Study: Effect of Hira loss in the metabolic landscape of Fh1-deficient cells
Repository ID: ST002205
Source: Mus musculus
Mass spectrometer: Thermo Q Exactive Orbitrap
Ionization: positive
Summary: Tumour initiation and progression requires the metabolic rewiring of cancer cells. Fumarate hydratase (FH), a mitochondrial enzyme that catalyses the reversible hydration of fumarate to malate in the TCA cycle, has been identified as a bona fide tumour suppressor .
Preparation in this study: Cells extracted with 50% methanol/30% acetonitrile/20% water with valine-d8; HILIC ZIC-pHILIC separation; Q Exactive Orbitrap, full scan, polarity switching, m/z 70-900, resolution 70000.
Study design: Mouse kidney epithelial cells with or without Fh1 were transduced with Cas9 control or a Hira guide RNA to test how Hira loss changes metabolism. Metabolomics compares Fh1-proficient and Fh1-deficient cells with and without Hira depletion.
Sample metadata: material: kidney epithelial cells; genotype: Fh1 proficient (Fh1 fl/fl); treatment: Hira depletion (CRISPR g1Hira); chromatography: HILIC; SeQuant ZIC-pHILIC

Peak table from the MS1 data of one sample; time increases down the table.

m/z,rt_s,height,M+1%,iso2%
232.118,218,3.3e5,-,-
172.097,218,2.9e5,-,-
429.278,218,2.7e5,-,-
308.196,218,2.3e5,-,-
447.159,218,2.3e5,-,-
298.114,218,2.2e5,-,-
188.092,218,2.1e5,-,-
74.060,219,3.7e5,-,-
285.180,219,3.3e5,-,-
202.217,219,3.0e5,-,-
136.087,219,2.2e5,-,-
315.158,220,1.2e6,12,-
212.081,220,5.5e5,-,-
276.196,220,4.3e5,16,-
178.107,220,4.0e5,-,-
146.027,220,3.4e5,-,-
126.103,220,2.9e5,-,-
486.280,220,2.9e5,-,-
102.091,220,2.8e5,-,-
187.127,220,2.7e5,-,-
265.166,220,2.2e5,-,-
200.173,220,2.2e5,-,-
428.275,221,9.4e5,-,-
174.992,221,2.2e5,-,-
262.164,222,5.1e5,-,-
372.065,222,4.2e5,-,-
212.118,222,2.6e5,-,-
159.028,223,3.6e5,-,-
245.149,223,2.3e5,-,-
275.258,223,2.3e5,-,-
240.142,223,2.1e5,-,-
268.140,226,9.9e5,-,-
201.123,226,3.3e5,-,-
178.122,227,2.8e5,-,-
284.196,227,2.7e5,-,-
194.117,228,1.2e6,-,-
144.102,228,9.8e5,-,-
353.207,228,4.0e5,-,-
323.174,228,3.7e5,-,-
159.113,228,2.6e5,-,-
243.149,228,2.2e5,-,-
161.092,229,6.3e5,-,-
98.983,229,3.8e5,-,-
146.081,229,3.7e5,-,-
84.044,229,2.5e5,-,-
79.021,230,2.1e6,-,-
88.076,230,1.9e6,-,-
228.098,230,1.2e6,13,-
76.076,230,8.6e5,-,-
156.138,230,2.7e5,-,-
258.153,230,2.1e5,-,-
180.159,230,2.1e5,-,-
439.185,232,8.6e5,8,-
136.021,232,5.7e5,-,-
220.182,232,2.2e5,-,-
129.102,233,1.3e6,-,-
506.205,233,6.8e5,-,-
193.155,233,3.7e5,-,-
444.222,233,2.6e5,-,-
522.378,233,2.6e5,-,-
244.133,233,2.3e5,-,-
370.233,234,1.4e6,-,-
86.093,234,4.8e5,-,-
402.212,234,2.6e5,-,-
210.079,234,2.6e5,-,-
475.243,234,2.3e5,-,-
332.170,234,2.1e5,-,-
318.300,235,4.8e5,-,-
519.290,235,3.9e5,-,-
444.270,236,4.6e5,-,-
179.048,237,4.2e5,-,-
154.086,237,2.4e5,-,-
193.095,238,5.6e5,-,-
350.192,238,3.3e5,-,-
132.109,240,1.5e6,-,-
220.101,240,3.1e5,-,-
261.144,240,3.1e5,-,-
241.079,241,8.8e5,-,-
106.086,241,3.5e5,-,-
385.101,241,2.4e5,-,-
84.044,242,5.8e5,-,-
97.040,242,4.2e5,-,-
87.093,242,3.1e5,-,-
135.101,242,3.1e5,-,-
280.121,243,4.7e5,-,-
316.284,243,2.6e5,-,-
388.196,243,2.4e5,-,-
372.249,243,2.1e5,-,-
516.317,243,2.1e5,-,-
505.221,244,6.5e5,-,-
119.083,244,3.8e5,-,-
332.185,244,3.1e5,-,-
210.112,244,2.5e5,-,-
209.092,245,1.2e6,14,-
116.071,247,1.2e6,-,-
145.049,247,8.1e5,-,-
98.984,247,3.6e5,-,-
191.103,247,3.0e5,-,-
414.259,247,2.5e5,-,-
156.138,247,2.3e5,-,-
172.133,247,2.3e5,-,-
299.160,247,2.2e5,-,-
118.082,248,9.4e5,-,-
353.207,248,3.7e5,-,-
405.199,248,3.3e5,-,-
192.065,248,2.2e5,-,-
171.076,249,1.3e6,-,-
373.163,249,3.4e5,-,-
216.098,249,3.1e5,-,-
372.065,249,2.2e5,-,-
169.097,250,2.7e5,-,-
338.160,250,2.6e5,-,-
144.065,250,2.4e5,-,-
212.117,250,2.1e5,-,-
217.118,251,8.2e5,12,-
141.066,251,6.2e5,-,-
147.076,251,2.5e5,-,-
300.120,251,2.4e5,-,-
374.062,251,2.3e5,-,-
127.073,252,2.7e6,-,-
118.098,252,2.7e5,-,-
130.086,255,2.8e6,-,-
506.224,255,2.4e5,-,-
79.021,256,2.6e6,-,-
119.083,256,1.4e6,-,-
344.193,256,3.6e5,-,-
410.184,256,3.3e5,-,-
535.301,256,2.7e5,-,-
229.126,256,2.6e5,-,-
132.096,257,2.5e6,-,-
235.165,257,1.5e6,-,-
211.069,257,1.1e6,-,-
458.102,257,9.9e5,-,-
422.184,257,7.8e5,-,-
176.139,257,7.2e5,-,-
132.110,257,6.6e5,-,-
86.094,257,6.2e5,-,-
332.005,257,4.3e5,-,-
371.236,257,4.2e5,-,-
82.065,257,4.1e5,-,-
462.096,257,3.1e5,-,-
112.051,257,2.8e5,-,-
180.087,257,2.7e5,-,-
133.099,258,1.4e6,-,-
339.621,258,3.5e5,-,-
118.090,259,2.2e6,-,-
132.109,259,1.1e6,-,-
134.109,259,8.5e5,-,-
80.050,259,5.6e5,-,-
119.092,259,4.5e5,-,-
359.217,259,3.3e5,-,-
460.099,260,9.8e5,25,-
371.217,260,7.6e5,15,-
118.095,260,3.9e5,-,-
352.142,260,2.5e5,-,-
320.181,262,9.0e5,11,-
166.107,262,8.0e5,-,-
212.081,262,7.6e5,-,-
129.066,262,5.3e5,-,-
288.191,262,4.4e5,-,-
193.095,262,4.0e5,-,-
115.075,262,3.9e5,-,-
280.139,262,3.5e5,-,-
212.073,262,2.8e5,-,-
212.077,262,2.8e5,-,-
475.243,262,2.6e5,-,-
117.091,262,2.6e5,-,-
132.087,262,2.3e5,-,-
438.178,263,5.4e5,-,-
119.093,263,2.5e5,-,-
358.185,264,2.3e5,-,-
272.125,265,1.4e6,-,-
172.060,265,8.1e5,-,-
230.117,265,2.1e5,-,-
137.046,266,6.3e5,-,-
158.117,266,3.0e5,-,-
240.170,266,2.3e5,-,-
186.222,267,8.0e5,-,-
235.154,267,2.7e5,-,-
156.102,267,2.1e5,-,-
248.149,269,6.6e5,-,-
138.066,269,3.9e5,-,-
269.088,269,3.8e5,-,-
419.184,269,3.0e5,-,-
146.081,269,2.5e5,-,-
88.076,270,1.6e6,-,-
164.092,270,9.3e5,-,-
81.045,270,9.2e5,-,-
148.060,270,4.8e5,-,-
338.137,270,3.7e5,-,-
280.121,271,4.5e5,-,-
758.568,271,3.9e5,-,-
288.144,271,3.7e5,-,-
135.035,271,2.1e5,-,-
212.109,272,6.9e5,-,-
133.036,272,3.9e5,-,-
191.085,273,1.1e6,-,-
105.056,273,7.4e5,-,-
388.189,273,6.3e5,-,-
533.271,273,6.3e5,-,-
